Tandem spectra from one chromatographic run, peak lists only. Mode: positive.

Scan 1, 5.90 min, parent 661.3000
Ion m/z	int
327.0777	229
383.1407	461
439.2033	651
459.2167	60
473.2334	122
474.2367	47
487.2485	43
495.2659	999
515.2451	64
551.3286	557
575.2659	104
576.2679	55
607.3914	390
661.3033	99

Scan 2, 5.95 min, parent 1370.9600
Ion m/z	int
383.1404	194
439.2031	509
440.2062	209
495.2657	999
496.2690	454
497.2714	74
551.3281	483
552.3316	276
607.3909	471
608.3939	288
663.4531	716
664.4565	519
665.4600	102
708.5103	68

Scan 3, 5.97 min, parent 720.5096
Ion m/z	int
97.1022	80
184.0747	68
190.1244	69
327.0840	102
383.1472	272
439.2020	647
495.2658	999
496.2762	125
504.4120	227
551.2635	69
551.3282	422
576.5126	87
607.3914	542
663.4561	399

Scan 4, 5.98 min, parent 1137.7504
Ion m/z	int
327.0832	77
383.1405	265
384.1511	58
439.2036	477
440.2070	148
495.1995	45
495.2656	999
496.2688	321
551.3286	513
552.3315	195
607.3913	463
608.3947	216
663.4534	355
664.4554	167

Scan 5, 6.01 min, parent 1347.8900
Ion m/z	int
439.2025	71
440.2069	53
441.2116	46
495.2654	136
496.2683	80
497.2714	72
498.2853	43
551.3280	52
607.3897	54
664.4537	48
665.4619	56
685.4356	999
686.4385	463
687.4391	40

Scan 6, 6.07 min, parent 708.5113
Ion m/z	int
327.0775	125
383.1405	336
384.1440	85
439.2032	615
440.2066	218
495.2657	999
496.2690	420
551.3284	550
552.3318	251
597.4865	120
607.3911	580
608.3940	309
663.4531	481
664.4570	310

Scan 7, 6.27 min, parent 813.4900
Ion m/z	int
85.0767	287
86.0975	58
91.9290	60
95.0866	42
103.0878	63
126.1042	125
128.0827	33
128.1194	115
173.0573	30
184.0733	667
313.2785	51
591.2606	30
669.2793	34
813.4922	999

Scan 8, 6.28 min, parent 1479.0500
Ion m/z	int
81.0713	308
93.0714	170
95.0862	353
109.1027	185
161.1340	76
184.0734	958
195.0029	214
261.2260	125
335.2581	523
336.2650	99
573.4944	100
574.5013	143
575.5034	999
576.5065	371

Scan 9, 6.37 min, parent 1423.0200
Ion m/z	int
81.0704	79
95.0870	88
250.2531	74
262.2528	999
263.2572	118
280.2631	81
516.4783	210
517.4792	57
534.4890	173
599.5027	86
696.5407	125
697.5400	57
736.5336	285
737.5366	140

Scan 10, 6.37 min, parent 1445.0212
Ion m/z	int
86.0970	133
125.0001	55
134.9837	108
184.0734	999
185.0772	71
621.4850	60
731.4603	65
733.4794	46
736.5330	470
737.5372	170
758.5662	54

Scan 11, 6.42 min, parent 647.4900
Ion m/z	int
81.0710	38
95.0870	83
277.2184	32
335.2196	267
335.2519	36
336.2284	66
337.2787	88
391.2463	164
392.2540	38
479.2454	66
535.3106	89
591.3663	56
613.4938	77
647.4884	999

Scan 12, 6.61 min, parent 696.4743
Ion m/z	int
383.1415	357
437.1860	224
439.2042	531
440.2144	206
493.2514	284
495.2630	293
511.2606	999
512.2633	374
567.3220	653
568.3235	250
623.3859	714
624.3889	395
679.4516	533
680.4535	251

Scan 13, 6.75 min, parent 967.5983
Ion m/z	int
81.0350	40
81.0710	42
85.0298	116
97.0299	107
127.0402	48
185.0452	27
375.0947	36
433.1375	69
521.3130	38
687.3739	116
711.3559	212
712.3773	105
777.5548	31
967.5988	999

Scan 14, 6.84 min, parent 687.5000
Ion m/z	int
81.0714	544
83.0868	240
85.1025	108
93.0712	115
95.0871	621
107.0866	97
109.1029	319
121.1025	111
123.1180	181
135.1186	192
169.0279	180
573.4999	251
575.5023	999
576.5063	588

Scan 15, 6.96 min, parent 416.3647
Ion m/z	int
83.0869	44
150.0676	232
151.0754	999
152.0813	146
164.0854	60
191.1065	308
192.1134	43
416.3645	864

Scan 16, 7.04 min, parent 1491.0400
Ion m/z	int
86.0970	155
125.0000	51
146.9818	145
184.0733	999
185.0767	45
597.4871	46
780.5522	150
781.5549	69

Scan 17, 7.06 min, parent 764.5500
Ion m/z	int
79.0554	47
81.0704	328
83.0870	121
85.1027	104
93.0715	94
95.0870	329
97.1023	82
109.1027	183
335.1742	93
337.2779	82
574.5021	116
575.5022	999
576.5059	565
577.5228	133

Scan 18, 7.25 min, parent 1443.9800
Ion m/z	int
86.0971	70
125.0015	42
134.9818	143
184.0733	999
621.4846	109
622.4894	54
733.4768	104
734.4777	55
758.5695	86

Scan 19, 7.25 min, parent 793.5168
Ion m/z	int
81.0713	136
85.0766	480
86.0977	194
87.0928	50
95.0869	173
107.0871	44
146.9818	212
184.0761	255
195.0028	999
198.9772	133
347.2611	41
599.5138	68
621.4951	48
793.5204	634

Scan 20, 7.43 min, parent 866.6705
Ion m/z	int
110.0730	29
184.0760	11
316.9460	6
500.3303	24
501.3393	8
678.7999	5
731.4714	7
801.0860	6
866.6691	999

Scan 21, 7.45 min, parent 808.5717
Ion m/z	int
85.0771	56
86.0979	131
95.0866	49
99.0929	58
146.9836	209
148.8174	31
184.0735	651
314.9712	33
589.2056	37
624.5109	35
808.5714	999

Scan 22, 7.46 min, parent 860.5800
Ion m/z	int
792.5957	999
793.5991	582
794.5978	121

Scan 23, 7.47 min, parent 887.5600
Ion m/z	int
184.0754	97
459.2237	54
473.2407	121
531.2434	59
533.2660	136
534.2676	53
548.2459	119
575.2750	114
593.2750	71
608.2705	117
609.2744	62
827.5652	151
828.5670	64
887.5692	999

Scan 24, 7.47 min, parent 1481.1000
Ion m/z	int
184.0733	129
195.0059	66
250.2530	93
262.2528	999
263.2563	168
280.2638	78
572.5400	201
573.5431	81
590.5486	169
752.6048	117
753.6104	55
792.5964	119
793.5983	176
794.6033	87

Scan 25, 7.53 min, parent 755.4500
Ion m/z	int
86.0970	89
125.0000	47
156.9637	79
184.0734	999
325.2113	89
453.2372	42
475.2194	81
599.5026	46
755.4587	279

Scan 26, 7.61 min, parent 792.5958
Ion m/z	int
85.0774	8
86.0977	10
95.0867	6
146.9817	15
184.0733	14
185.0448	7
195.0057	32
198.9773	10
376.3248	9
482.3087	29
483.3146	14
599.5132	10
630.5560	6
792.5955	999

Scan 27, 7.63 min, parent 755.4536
Ion m/z	int
86.0970	109
125.0000	47
156.9638	124
184.0734	999
325.2113	118
453.2373	66
475.2194	112
599.5031	43
755.4595	363

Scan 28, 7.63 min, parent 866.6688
Ion m/z	int
93.0906	8
110.0660	11
110.0728	58
184.0756	45
500.3301	17
700.3087	11
731.4724	56
732.4711	16
866.6689	999

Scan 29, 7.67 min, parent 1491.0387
Ion m/z	int
86.0970	197
125.0000	47
146.9818	295
184.0734	999
597.4852	115
598.4878	47
721.4769	80
780.5513	194
781.5550	86

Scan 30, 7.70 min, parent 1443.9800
Ion m/z	int
86.0970	107
125.0000	43
134.9818	120
184.0734	999
185.0767	47
621.4846	127
622.4891	53
733.4767	109
734.4802	44
758.5692	59

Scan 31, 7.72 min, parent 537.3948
Ion m/z	int
369.2086	8
537.3947	999

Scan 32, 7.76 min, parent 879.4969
Ion m/z	int
81.0713	84
86.0979	65
90.9780	51
95.0860	72
184.0732	115
203.0532	59
226.9519	88
265.0085	70
283.0188	999
286.9600	52
286.9900	905
287.9941	79
597.4841	54
879.4940	217

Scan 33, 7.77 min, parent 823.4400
Ion m/z	int
86.0970	210
146.9836	101
156.9637	181
184.0734	999
185.0799	77
325.2107	182
347.2640	72
453.2465	155
475.2186	218
683.5410	85
755.4587	940
756.4620	487
757.4760	128
763.4809	67

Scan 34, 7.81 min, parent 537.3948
Ion m/z	int
81.0712	18
86.0974	8
95.0870	20
232.9306	5
333.1572	5
338.8453	7
369.2106	12
537.3948	999

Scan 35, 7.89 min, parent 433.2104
Ion m/z	int
111.0457	148
127.0771	53
155.0703	999
156.0739	89
173.0808	192
217.1066	160
226.8968	54
240.9597	42
264.8737	76
282.8876	66
335.1714	48
389.1876	57
433.2059	325

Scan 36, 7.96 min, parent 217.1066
Ion m/z	int
86.0605	247
87.0455	542
101.0612	233
111.0457	380
113.9652	148
129.0562	138
154.9438	143
155.0702	889
155.9767	186
158.0811	999
172.9524	693
173.0808	474
190.9648	343
217.1060	851

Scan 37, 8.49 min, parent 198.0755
Ion m/z	int
88.9698	175
100.0773	228
125.0043	169
128.9510	768
130.0865	489
135.9459	262
140.0707	999
146.9614	719
153.9580	247
158.9637	305
174.9849	226
176.9754	122
194.9436	326
198.0789	144

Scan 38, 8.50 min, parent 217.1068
Ion m/z	int
83.0505	100
87.0455	117
111.0443	260
129.0563	105
155.0702	520
157.0264	148
158.0809	186
172.9545	105
173.0809	347
193.9500	106
194.9436	999
195.9466	119
212.9577	112
217.1061	552

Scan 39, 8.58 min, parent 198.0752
Ion m/z	int
88.9698	157
100.0773	177
125.0042	224
128.9510	718
130.0863	825
135.9455	286
140.0706	999
141.0756	138
146.9614	587
153.9558	245
158.9613	285
174.9877	154
194.9464	233
198.0783	136

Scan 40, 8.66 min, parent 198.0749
Ion m/z	int
100.0772	162
123.0458	85
125.0028	158
128.9509	475
130.0864	999
135.9455	218
140.0707	677
146.9613	481
153.9580	134
158.9613	228
174.9852	186
179.0554	108
194.9465	190
198.0783	118

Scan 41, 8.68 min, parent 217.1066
Ion m/z	int
83.0505	105
87.0455	196
111.0445	257
129.0564	99
155.0725	569
156.0760	94
157.0282	196
158.0834	265
172.9548	118
173.0810	309
194.9436	999
195.9465	90
212.9572	102
217.1062	558

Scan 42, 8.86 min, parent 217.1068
Ion m/z	int
87.0457	166
101.0614	148
111.0459	310
129.0566	136
155.0727	617
157.0287	120
158.0838	362
172.9532	165
173.0836	314
193.9503	80
194.9468	999
195.9465	118
212.9572	109
217.1098	637

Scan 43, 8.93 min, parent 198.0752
Ion m/z	int
88.9699	116
100.0762	169
125.0043	173
128.9509	739
130.0880	656
135.9453	210
140.0706	999
146.9613	605
153.9559	151
158.9614	306
174.9852	206
179.0555	118
194.9433	250
198.0781	134

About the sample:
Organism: Zea mays
Acquired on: Q-Exactive
Health: healthy
Method: Q-Exactive LC-MS/MS
Study: 3D-Maize I
